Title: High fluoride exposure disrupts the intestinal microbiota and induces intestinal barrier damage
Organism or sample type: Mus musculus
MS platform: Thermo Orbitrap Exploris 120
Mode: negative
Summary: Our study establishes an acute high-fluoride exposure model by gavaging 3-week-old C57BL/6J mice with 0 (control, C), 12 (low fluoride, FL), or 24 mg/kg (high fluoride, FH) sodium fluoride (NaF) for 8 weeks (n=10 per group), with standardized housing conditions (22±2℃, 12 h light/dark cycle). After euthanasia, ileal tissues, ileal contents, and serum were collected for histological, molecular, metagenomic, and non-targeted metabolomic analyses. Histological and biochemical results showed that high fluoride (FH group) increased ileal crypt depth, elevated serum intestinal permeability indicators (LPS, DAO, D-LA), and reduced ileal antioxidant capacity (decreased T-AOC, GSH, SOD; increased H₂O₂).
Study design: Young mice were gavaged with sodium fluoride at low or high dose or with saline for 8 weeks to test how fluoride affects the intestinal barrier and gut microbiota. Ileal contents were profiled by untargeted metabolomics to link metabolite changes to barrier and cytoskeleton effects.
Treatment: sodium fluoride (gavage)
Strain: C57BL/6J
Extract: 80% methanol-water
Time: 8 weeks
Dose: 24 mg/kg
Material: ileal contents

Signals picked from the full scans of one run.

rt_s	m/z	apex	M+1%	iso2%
237	258.098	4.3e5	-	-
237	683.302	4.0e5	57	-
237	453.297	4.6e5	-	-
237	640.301	3.7e5	48	-
237	281.139	7.1e5	21	-
237	287.186	3.9e5	-	-
238	521.359	9.3e5	32	-
238	668.314	5.3e5	58	-
238	741.333	5.3e5	44	-
238	690.309	1.6e6	70	-
238	377.196	7.3e5	-	-
238	634.156	6.8e5	44	-
238	667.306	6.3e5	60	-
238	688.294	5.1e5	80	-
238	815.390	1.8e6	38	13
238	727.374	1.1e6	37	18
238	452.241	7.5e5	20	-
238	446.221	6.3e5	33	-
238	544.338	4.1e5	34	-
238	409.188	3.8e5	-	-
239	494.288	2.1e6	25	6
239	389.163	1.4e6	-	-
239	651.322	7.3e5	30	-
239	620.140	3.8e5	34	-
239	430.226	7.0e5	-	-
239	514.243	3.7e5	-	-
239	231.123	5.3e5	-	-
240	345.228	2.0e6	23	-
240	268.155	1.1e6	21	-
240	221.085	9.1e5	-	-
240	349.132	5.6e5	-	-
240	297.170	5.5e5	26	-
240	535.374	1.5e6	35	-
240	615.331	8.6e5	37	-
240	456.259	7.8e5	-	-
240	675.303	5.8e5	67	-
240	464.276	1.5e6	26	-
240	492.242	3.7e5	-	-
240	291.000	3.8e5	-	-
241	617.281	2.8e6	65	-
241	347.243	7.6e5	25	-
241	379.188	6.7e5	21	-
241	406.207	6.3e5	-	-
241	676.337	2.3e6	36	11
241	160.842	1.1e6	-	-
241	434.184	3.9e5	-	-
241	239.128	1.6e6	15	-
241	687.286	5.0e5	64	-
241	542.279	4.9e5	-	-
242	294.601	2.5e6	-	-
242	237.113	9.6e5	15	-
242	503.231	4.8e5	-	-
242	369.191	1.6e6	19	-
242	484.273	1.6e6	-	-
242	187.861	4.0e5	-	-
242	263.128	1.2e6	15	-
242	162.839	1.1e6	-	-
242	547.294	1.0e6	34	-
242	602.275	8.4e5	48	-
242	450.215	6.5e5	26	-
242	233.085	5.9e5	-	-
242	339.180	5.3e5	-	-
242	429.158	3.6e5	-	-
242	388.269	1.5e6	21	-
242	405.158	1.4e6	23	-
242	493.301	1.0e6	-	-
242	485.275	9.6e5	23	-
242	393.100	8.7e5	22	-
242	580.305	7.0e5	37	-
242	367.175	6.1e5	-	-
242	450.297	5.3e5	-	-
243	327.217	2.3e6	22	-
243	352.176	4.7e5	-	-
243	402.249	3.8e5	-	-
243	343.175	2.2e6	21	-
243	416.264	1.7e6	24	-
243	409.175	1.3e6	28	-
243	201.022	1.1e6	-	-
243	389.181	1.0e6	17	-
243	643.337	9.3e5	43	-
243	259.064	6.6e5	-	-
243	144.045	8.0e5	-	-
243	577.279	5.5e5	29	-
243	379.211	5.4e5	-	-
244	551.343	4.1e5	34	-
244	489.269	4.1e5	-	-
244	544.338	3.9e5	47	-
244	261.113	3.9e5	-	-
244	299.186	3.6e5	-	-
244	245.139	5.0e5	-	-
244	357.137	4.5e5	-	-
244	295.102	9.6e5	-	-
244	543.282	6.4e5	-	-
244	319.121	5.1e5	-	-
244	333.137	3.7e5	-	-
244	432.206	3.6e5	-	-
245	432.242	1.7e6	22	-
245	521.322	7.3e5	35	-
245	761.237	6.5e5	43	-
245	360.184	6.2e5	-	-
245	243.080	5.2e5	-	-
245	957.505	4.1e5	52	-
245	502.182	3.8e5	-	-
245	777.233	3.7e5	51	-
245	421.258	2.3e6	28	-
245	373.186	6.3e5	-	-
245	409.258	6.0e5	-	-
245	444.260	5.5e5	30	-
245	791.248	4.8e5	-	-
245	353.060	4.8e5	-	-
245	475.164	4.6e5	-	-
245	392.156	3.8e5	-	-
245	517.164	3.6e5	-	-
245	789.196	2.5e6	40	16
245	485.192	2.4e6	29	-
245	452.231	2.3e6	24	-
245	572.325	6.2e5	21	-
245	952.462	4.9e5	-	-
245	519.315	4.4e5	42	-
245	576.266	4.1e5	-	-
245	491.189	3.7e5	-	-
245	535.338	1.3e6	33	-
245	351.999	9.7e5	20	-
245	862.277	3.7e5	65	-
246	609.386	1.1e6	41	-
246	509.358	6.9e5	40	-
246	934.534	5.3e5	57	-
246	367.048	5.1e5	-	-
246	271.154	4.5e5	-	-
246	423.075	1.4e6	20	-
246	457.235	6.2e5	35	34
246	554.314	3.9e5	-	-
246	229.108	1.7e6	13	-
246	352.121	1.5e6	18	-
246	145.087	4.8e5	-	-
246	416.990	4.4e5	-	-
246	496.204	4.2e5	-	-
246	771.267	4.0e5	-	-
247	356.153	1.5e6	25	-
247	353.048	9.0e5	21	-
247	275.096	6.8e5	-	-
247	622.443	4.3e5	-	-
247	343.121	3.8e5	-	-
247	439.269	3.7e5	-	-
247	663.359	3.7e5	-	-
247	199.097	1.1e6	-	-
247	446.221	7.8e5	24	-
247	215.002	6.9e5	-	-
247	513.344	5.0e5	-	-
247	415.197	4.2e5	-	-
247	164.836	4.1e5	-	-
247	411.238	3.8e5	-	-
247	546.354	2.4e6	43	10
247	500.348	1.0e6	34	-
247	373.129	1.0e6	-	-
247	650.150	8.4e5	42	-
247	303.217	6.1e5	-	-
247	973.500	4.3e5	62	-
247	449.274	5.9e5	-	-
247	371.113	4.4e5	-	-
248	364.996	1.7e6	-	-
248	409.221	5.1e5	-	-
248	366.101	3.9e5	-	-
248	519.307	1.6e6	35	12
248	288.619	1.4e6	32	-
248	503.279	9.7e5	33	-
248	722.284	7.8e5	47	-
248	565.322	7.7e5	36	-
248	435.271	6.8e5	24	-
248	379.012	6.7e5	-	-
248	535.374	2.4e6	34	-
248	350.106	6.5e5	31	-
248	419.243	6.1e5	-	-
248	936.550	3.8e5	-	-
249	408.251	1.1e6	-	-
249	527.361	8.6e5	39	36
249	237.113	4.3e5	-	-
249	841.394	3.9e5	-	-
249	491.285	3.2e6	-	-
249	296.110	9.8e5	-	-
249	533.322	9.0e5	34	-
249	603.060	8.4e5	37	-
249	522.236	5.7e5	-	-
249	335.170	4.4e5	-	-
249	346.231	3.7e5	-	-
249	413.891	2.6e6	16	84
249	494.312	1.3e6	28	-
249	416.210	1.2e6	25	-
249	316.046	4.9e5	-	-
249	373.259	4.4e5	-	-
249	507.108	2.7e6	32	9
249	289.027	9.3e5	-	-
249	385.092	6.9e5	22	-
249	417.885	6.6e5	-	-
249	467.211	5.7e5	32	-
249	811.448	3.6e5	61	-
250	295.609	3.1e6	-	-
250	341.104	8.4e5	23	-
250	485.274	7.1e5	-	-
250	367.175	4.7e5	-	-
250	542.315	4.2e5	-	-
250	486.270	1.1e6	28	-
250	545.278	6.9e5	37	-
250	571.312	5.1e5	-	-
250	585.328	4.6e5	-	-
250	579.301	3.7e5	-	-
250	434.221	2.8e6	20	-
250	773.283	9.0e5	49	15
250	565.396	7.6e5	-	-
250	257.139	5.6e5	-	-
250	364.179	5.3e5	-	-
251	513.307	6.0e5	-	-
251	583.269	4.3e5	-	-
251	544.258	1.4e6	17	9
251	414.231	8.9e5	31	-
251	415.102	5.8e5	29	-
251	583.312	4.1e5	-	-
251	444.260	1.3e6	31	-
251	241.108	1.1e6	-	-
251	486.251	9.1e5	29	-
251	845.540	6.5e5	47	-
251	301.201	1.2e6	22	-
251	731.384	6.2e5	37	-
251	561.283	6.1e5	40	-
252	405.158	2.3e6	19	-
252	201.113	1.9e6	14	-
252	386.253	5.4e5	30	-
252	473.220	4.9e5	-	-
252	888.582	3.8e5	51	-
252	508.757	1.1e6	-	-
252	544.294	1.0e6	27	-
252	283.060	5.5e5	-	-
252	255.066	5.3e5	-	-
252	955.490	5.2e5	49	-
252	590.245	3.6e5	-	-
252	329.102	1.2e6	18	-
252	400.196	6.6e5	21	-
252	213.976	4.9e5	-	-
253	540.299	1.0e6	36	-
253	517.318	8.8e5	43	-
253	236.096	6.9e5	-	-
253	273.170	4.6e5	-	-
253	615.337	1.8e6	33	-
253	547.294	1.2e6	39	-
253	481.317	5.1e5	30	-
253	406.189	4.1e5	-	-
253	373.150	1.2e6	23	-
253	605.310	5.4e5	29	31
253	519.316	5.8e5	-	-
253	460.271	5.7e5	-	-
253	480.241	5.4e5	32	-
253	255.160	4.0e5	-	-
254	391.190	1.0e6	-	-
254	570.309	8.3e5	-	-
254	367.212	1.1e6	22	-
254	388.215	6.7e5	22	-
254	509.259	5.8e5	57	-
254	511.285	5.0e5	-	-
254	417.082	4.0e5	-	-
254	508.327	8.6e5	28	-
254	486.271	7.3e5	29	-
254	773.283	5.4e5	-	-
254	541.210	5.2e5	39	-
254	647.365	4.7e5	40	-
254	586.337	4.5e5	33	-
254	208.992	4.1e5	-	-
254	516.227	3.7e5	-	-
255	271.155	5.7e5	-	-
255	907.487	5.6e5	52	-
255	583.313	5.1e5	48	-
255	416.247	4.6e5	-	-
255	415.197	4.3e5	-	-
255	461.274	5.6e5	-	-
255	971.484	5.2e5	53	-
255	234.113	6.3e5	-	-
255	925.478	3.8e5	-	-
256	402.195	6.2e5	-	-
256	228.075	4.5e5	-	-
256	492.243	4.4e5	37	-
256	491.263	1.1e6	28	-
256	345.100	8.6e5	20	-
256	413.163	5.4e5	-	-
256	297.615	2.0e6	40	-
256	938.565	6.5e5	60	23
256	208.495	6.1e5	-	-
256	582.272	5.5e5	-	-
256	300.181	4.0e5	-	-
257	408.252	6.4e5	-	-
257	595.243	5.5e5	-	-
257	487.305	1.7e6	31	-
257	401.254	7.3e5	-	-
257	533.312	6.0e5	-	-
257	388.269	5.3e5	-	-
257	293.012	3.9e5	-	-
257	506.311	1.1e6	31	-
257	614.208	8.3e5	43	-
257	465.249	5.9e5	-	-
257	594.240	1.6e6	-	-
257	423.151	1.3e6	20	-
257	199.996	8.3e5	-	-
258	500.760	8.8e5	50	-
258	815.566	5.6e5	67	-
258	922.570	5.4e5	66	-
258	432.242	2.0e6	23	6
258	199.805	1.7e6	-	-
258	443.256	1.5e6	33	35
258	541.247	7.0e5	-	-
258	325.201	6.9e5	29	-
258	457.235	5.6e5	-	-
258	195.811	3.0e6	-	-
258	527.267	8.8e5	-	-
258	494.258	7.3e5	32	-
258	446.275	7.3e5	-	-
258	287.611	5.6e5	-	-
258	508.291	4.7e5	28	-
258	334.165	4.3e5	-	-
258	357.137	4.2e5	-	-
258	475.267	4.1e5	41	-
258	456.259	1.9e6	23	-
258	379.121	9.0e5	25	-
259	521.323	1.5e6	30	16
259	511.327	6.5e5	42	-
259	472.237	1.3e6	23	-
259	439.268	4.5e5	27	-
259	573.245	4.2e5	-	-
259	535.338	2.0e6	30	10
259	539.322	1.3e6	27	-
259	213.113	1.2e6	14	-
259	877.365	4.0e5	55	-
259	200.129	3.9e5	-	-
260	465.225	7.7e5	26	-
260	554.315	6.9e5	46	-
260	372.147	3.9e5	-	-
260	562.211	3.9e5	-	-
260	499.752	9.7e5	59	-
260	811.535	9.1e5	61	26
260	403.249	3.8e5	34	-
260	468.217	1.2e6	25	-
261	492.296	8.3e5	29	-
261	650.299	5.7e5	40	-
261	440.265	1.1e6	20	-
262	425.253	6.6e5	-	-
262	536.359	4.0e5	-	-
262	466.266	4.0e5	-	-
262	365.210	4.0e5	-	-
262	566.311	3.9e5	-	-
262	439.282	8.3e5	23	-
262	445.153	7.6e5	-	-
262	439.247	6.2e5	-	-
262	428.211	5.5e5	-	-
262	408.223	4.7e5	-	-
262	363.193	1.4e6	22	29
262	427.142	5.9e5	36	-
262	479.300	5.2e5	-	-
262	466.204	4.0e5	-	-
262	441.242	3.7e5	-	-
263	365.232	1.8e6	22	-
263	420.242	1.6e6	18	-
263	390.212	1.1e6	30	-
263	813.445	4.3e5	56	-
263	503.195	4.2e5	31	-
263	751.498	4.0e5	53	-
263	503.249	1.6e6	28	-
263	478.316	9.9e5	32	-
263	599.343	1.8e6	31	10
263	537.306	4.8e5	-	-
263	605.253	4.1e5	30	-
263	582.753	3.6e5	-	-
264	542.315	1.8e6	36	-
264	539.322	1.7e6	34	-
264	521.323	9.2e5	34	-
264	501.285	4.1e5	-	-
264	585.145	3.8e5	34	-
264	494.311	3.2e6	28	5
264	302.139	8.8e5	-	-
264	414.231	6.1e5	-	-
264	405.188	5.6e5	32	-
264	525.139	3.9e5	-	-
264	286.603	3.7e5	-	-
264	481.316	3.7e5	-	-
264	566.380	2.9e6	33	7
264	240.590	1.6e6	-	-
264	457.235	5.5e5	-	-
264	582.250	5.3e5	30	-
264	556.353	3.8e5	-	-
265	215.128	8.8e5	-	-
265	426.170	7.5e5	-	-
265	663.358	5.6e5	39	-
265	590.245	3.6e5	-	-
265	486.270	1.0e6	-	-
265	552.299	8.7e5	-	-
265	341.196	8.4e5	-	-
265	316.122	5.9e5	-	-
265	491.262	5.2e5	-	-
265	541.210	1.8e6	43	-
265	271.061	1.5e6	-	-
265	508.758	1.1e6	62	-
265	447.239	6.6e5	-	-
265	845.540	5.5e5	55	-
265	867.536	5.0e5	-	-
